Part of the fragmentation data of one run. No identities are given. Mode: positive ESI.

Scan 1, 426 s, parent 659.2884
M/Z          Rel. Int.
125.0003     12
125.0976     11
165.9576     10
187.7786     15
212.0383     11
239.1083     16
265.1068     13
279.1527     11
301.2820     12
309.2199     10
338.1065     11
342.1301     11
347.7103     10
348.9600     12
349.2674     10
417.3290     11
420.3379     11
431.2585     11
514.7904     15
544.3552     12
657.4378     26
659.2908     100

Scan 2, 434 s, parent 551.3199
M/Z          Rel. Int.
105.0327     5
133.9700     5
165.0984     8
175.9884     5
205.0822     7
221.1171     5
225.0446     17
247.9320     5
253.1395     5
293.1863     5
295.1998     5
299.0623     14
337.1005     10
349.1977     7
351.2959     6
364.1786     5
368.9869     6
371.1041     10
372.1029     9
441.4804     5
537.5010     5
551.3227     100

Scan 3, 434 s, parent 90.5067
M/Z          Rel. Int.
78.9983      72
88.0027      74
88.0239      100

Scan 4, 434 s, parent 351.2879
M/Z          Rel. Int.
75.0264      6
77.0041      7
99.0566      6
105.0395     10
125.0194     9
131.0860     9
135.0918     8
158.8860     6
164.0705     8
168.8688     7
181.0830     13
193.0866     8
230.1393     8
267.0173     6
291.1580     7
313.2966     10
326.9678     7
331.3002     10
333.2077     6
333.2803     7
349.1953     19
351.2923     100

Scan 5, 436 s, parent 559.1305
M/Z          Rel. Int.
109.1014     7
153.0419     5
154.9923     5
166.0877     7
172.9920     5
191.0071     7
210.0091     6
223.0643     13
226.0501     7
233.0890     6
233.1243     6
249.2517     5
284.8183     5
297.0822     9
300.0651     6
301.0584     12
357.0650     7
363.3345     6
411.3505     5
464.8618     6
481.2435     5
559.1324     100

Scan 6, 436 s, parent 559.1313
M/Z          Rel. Int.
81.0700      5
117.0900     4
125.0037     5
137.0552     4
168.0884     4
174.0675     5
181.0922     4
192.9965     5
193.0827     4
195.1045     5
212.1839     5
224.0698     13
225.0407     5
233.1178     5
279.0420     5
283.0375     5
299.0743     6
355.0703     6
357.0741     7
468.1520     6
511.3688     4
559.1287     100

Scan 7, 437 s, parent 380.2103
M/Z          Rel. Int.
131.0007     20
140.9846     21
144.9974     11
146.9937     12
153.0235     13
154.9996     12
157.0175     20
165.0238     12
181.0218     13
181.0452     15
185.0085     47
189.0064     39
191.0012     18
193.1618     11
200.9980     11
203.0232     16
209.0748     17
223.0917     13
338.1684     15
339.1846     65
357.1941     100
359.1836     13

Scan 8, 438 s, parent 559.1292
M/Z          Rel. Int.
95.0476      9
131.0664     8
144.9944     9
191.8719     9
209.0836     10
211.0106     9
225.0426     13
225.0679     9
232.1917     11
249.9954     9
268.9306     9
279.2241     10
283.1460     12
309.2697     8
310.1759     9
355.0838     10
357.0753     13
357.2726     8
373.1023     11
556.4435     9
557.3859     11
559.1371     100

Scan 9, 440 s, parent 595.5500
M/Z          Rel. Int.
81.0712      5
85.0461      5
93.0701      5
107.0879     6
117.0370     7
131.0756     5
134.0683     5
135.0829     9
143.0843     8
161.1307     5
175.1084     5
175.1497     5
177.1090     5
247.2420     6
279.1910     5
295.1363     6
465.2511     5
480.1248     5
484.4367     6
490.2398     7
577.5417     12
595.5481     100

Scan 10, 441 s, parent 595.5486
M/Z          Rel. Int.
75.0293      5
77.0046      7
97.0480      6
98.0693      6
99.0253      4
111.1155     4
113.0763     7
116.0708     4
117.0710     13
125.0777     5
126.0980     4
135.0485     5
203.1484     5
259.1027     5
283.8976     4
340.9358     5
424.2556     5
577.5361     5
578.5350     4
591.8099     4
592.3868     5
595.5523     100

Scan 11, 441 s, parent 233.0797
M/Z          Rel. Int.
115.9627     7
130.0625     9
134.9761     5
136.9790     9
173.1312     11
188.0962     9
191.0047     7
209.9471     9
217.0370     10
233.0813     100

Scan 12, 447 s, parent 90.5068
M/Z          Rel. Int.
75.9464      21
88.0032      100
88.5037      35
89.0023      42

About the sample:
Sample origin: Homo sapiens
Instrument: maXis
Preparation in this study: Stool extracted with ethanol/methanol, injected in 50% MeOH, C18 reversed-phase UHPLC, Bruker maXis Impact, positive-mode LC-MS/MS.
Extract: ethanol extraction
Recent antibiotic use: <6 months
Material: stool
Clinical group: rotavirus vaccine non-responder
Project: CMI - UVA Fecal Metabolomics 10.11.2018
Repository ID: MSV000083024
